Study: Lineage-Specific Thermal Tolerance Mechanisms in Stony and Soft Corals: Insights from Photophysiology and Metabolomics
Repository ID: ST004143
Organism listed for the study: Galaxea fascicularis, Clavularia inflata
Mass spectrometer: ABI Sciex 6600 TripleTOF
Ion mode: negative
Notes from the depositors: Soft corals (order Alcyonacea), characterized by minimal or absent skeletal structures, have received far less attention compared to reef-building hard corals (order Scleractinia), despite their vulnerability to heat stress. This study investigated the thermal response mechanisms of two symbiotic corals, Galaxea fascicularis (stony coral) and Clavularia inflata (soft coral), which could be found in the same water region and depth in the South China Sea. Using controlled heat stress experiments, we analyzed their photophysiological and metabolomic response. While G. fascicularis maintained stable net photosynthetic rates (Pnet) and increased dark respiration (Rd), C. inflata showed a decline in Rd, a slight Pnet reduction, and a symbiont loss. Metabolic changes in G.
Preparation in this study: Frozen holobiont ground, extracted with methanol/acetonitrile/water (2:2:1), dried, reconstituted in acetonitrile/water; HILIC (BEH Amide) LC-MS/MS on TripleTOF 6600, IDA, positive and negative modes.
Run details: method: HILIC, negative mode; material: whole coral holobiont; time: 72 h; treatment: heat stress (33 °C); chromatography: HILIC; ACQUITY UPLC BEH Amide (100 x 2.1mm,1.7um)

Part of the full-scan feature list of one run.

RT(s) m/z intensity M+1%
173 655.293 8.5e3 -
173 319.004 7.8e3 -
173 738.426 6.6e3 45
173 359.073 5.7e3 -
173 873.396 5.3e3 41
173 447.257 5.1e3 -
173 1041.510 4.3e3 -
173 766.188 3.9e3 -
173 719.157 3.9e3 -
173 670.266 3.6e3 -
173 605.200 3.6e3 -
173 711.228 3.5e3 -
173 591.156 3.5e3 -
173 532.200 3.1e3 -
173 601.262 3.0e3 -
173 613.246 2.6e3 -
173 498.138 2.5e3 -
173 181.061 2.4e3 -
173 718.160 2.3e3 -
173 465.219 2.3e3 -
173 401.119 2.3e3 -
173 1043.515 2.1e3 -
173 561.328 2.0e3 -
173 608.426 2.0e3 -
173 365.195 1.8e3 -
173 714.244 1.7e3 -
173 707.298 1.7e3 -
173 1017.494 2.7e4 55
173 656.291 1.9e4 33
173 742.453 1.1e4 39
173 710.230 1.1e4 30
173 528.344 4.8e3 35
173 216.034 3.9e3 -
173 342.239 3.7e3 -
173 349.272 3.4e3 -
173 335.049 2.6e3 -
173 642.260 2.2e3 -
173 975.499 1.8e3 -
174 683.195 1.5e4 61
174 755.420 5.9e3 -
174 765.428 5.4e3 -
174 714.421 3.5e3 -
174 716.441 2.5e3 -
175 675.146 1.8e4 51
175 608.332 1.0e4 -
175 1193.672 9.4e3 70
175 636.310 6.4e3 -
175 613.145 6.2e3 -
175 696.248 6.1e3 -
175 323.185 4.5e3 -
175 614.145 4.3e3 -
175 767.430 4.2e3 -
175 593.233 4.1e3 -
175 1131.680 3.5e3 -
175 437.206 2.7e3 -
175 461.275 2.0e3 -
175 594.435 3.3e4 30
175 632.309 2.8e4 37
175 706.233 2.6e4 32
175 654.291 2.5e4 -
175 327.231 2.1e4 -
175 429.293 1.6e4 -
175 393.111 1.4e4 17
175 457.258 6.6e3 -
175 718.319 6.4e3 64
175 615.145 5.0e3 -
175 459.263 4.8e3 -
175 975.475 4.6e3 -
175 609.226 3.7e3 -
175 566.382 3.6e3 -
175 1163.661 3.3e3 -
175 672.262 3.0e3 -
176 492.342 3.1e4 22
176 501.283 3.1e4 31
176 217.028 1.5e4 -
176 477.306 1.4e4 -
176 590.152 1.4e4 -
176 374.172 1.3e4 -
176 626.343 1.2e4 -
176 670.495 1.0e4 -
176 359.126 9.0e3 -
176 196.060 8.3e3 -
176 478.319 8.2e3 -
176 611.242 7.4e3 29
176 537.263 7.4e3 -
176 641.499 6.9e3 -
176 1108.568 6.2e3 -
176 640.337 3.5e3 -
177 669.493 3.2e4 36
177 540.319 8.6e3 -
177 266.103 6.3e3 -
177 1023.659 5.9e3 -
177 691.178 5.2e3 -
177 847.382 4.1e3 -
177 1182.757 3.4e3 -
177 466.110 3.0e3 -
177 321.003 3.0e3 -
177 536.230 2.9e3 -
177 584.333 7.3e3 32
177 413.270 4.0e3 -
177 1132.678 3.4e3 -
177 335.046 3.2e3 -
177 693.176 2.1e3 -
178 594.361 2.4e4 28
178 502.372 1.1e4 -
178 767.400 8.6e3 -
178 457.302 4.7e3 -
178 655.400 4.4e3 -
178 376.186 3.9e3 -
178 582.322 3.5e3 -
178 325.200 1.8e4 -
178 243.171 1.8e4 -
178 576.283 1.7e4 -
178 957.473 1.5e4 62
178 1025.518 1.2e4 -
178 550.348 9.3e3 -
178 941.610 8.3e3 57
178 214.071 8.1e3 -
178 907.531 7.7e3 48
178 138.055 7.6e3 -
178 339.118 7.5e3 -
178 715.449 7.0e3 -
178 1109.578 5.9e3 45
178 769.399 5.9e3 -
178 341.077 5.3e3 -
178 406.196 4.9e3 -
178 182.045 4.6e3 -
178 643.476 4.2e3 -
178 997.647 4.1e3 -
178 399.097 4.0e3 -
178 971.529 3.8e3 -
178 901.482 3.4e3 -
178 385.221 3.2e3 -
178 1055.733 3.2e3 -
178 568.507 3.1e3 -
178 297.053 2.8e3 -
178 292.050 2.1e3 -
178 609.169 2.0e3 -
178 363.178 1.9e3 -
179 516.314 3.5e4 -
179 909.546 3.1e4 49
179 258.061 9.7e3 -
179 999.660 9.0e3 -
179 871.566 7.3e3 50
179 1122.809 4.7e3 76
179 1081.496 3.6e3 79
179 614.389 3.5e3 -
179 666.234 3.0e3 -
179 193.979 2.7e3 -
179 222.076 2.2e3 -
179 610.233 1.9e3 -
179 1061.492 1.8e3 -
180 929.631 3.4e4 46
180 528.306 2.7e4 34
180 881.514 2.7e4 49
180 522.267 2.5e4 24
180 574.211 2.0e4 34
180 556.307 1.8e4 -
180 987.576 1.5e4 54
180 462.837 1.1e4 27
180 576.279 8.8e3 -
180 843.532 7.5e3 -
180 1083.491 4.3e3 -
180 841.518 4.0e3 -
180 356.983 3.0e3 -
180 195.975 2.7e3 -
180 354.985 2.7e3 -
180 943.647 2.2e3 -
180 462.986 2.2e3 -
180 301.981 2.0e3 -
180 142.972 1.9e3 -
180 632.161 1.8e3 -
180 883.529 2.2e4 37
180 927.613 1.9e4 50
180 562.231 1.8e4 -
180 1045.518 1.7e4 39
180 959.543 1.5e4 66
180 1007.490 1.2e4 68
180 733.309 1.2e4 -
180 857.512 9.4e3 -
180 554.294 9.3e3 -
180 1018.498 8.3e3 -
180 985.566 8.0e3 -
180 1026.520 7.6e3 87
180 772.308 7.2e3 29
180 525.268 7.1e3 -
180 512.202 6.4e3 -
180 1043.511 6.2e3 -
180 1023.494 6.2e3 -
180 427.289 4.3e3 -
180 335.221 4.0e3 -
180 1057.475 3.6e3 -
180 953.677 3.2e3 -
180 973.513 3.0e3 -
181 586.360 3.4e4 25
181 556.218 2.1e4 41
181 899.588 1.2e4 65
181 855.500 1.2e4 -
181 553.299 6.5e3 -
181 520.252 6.3e3 -
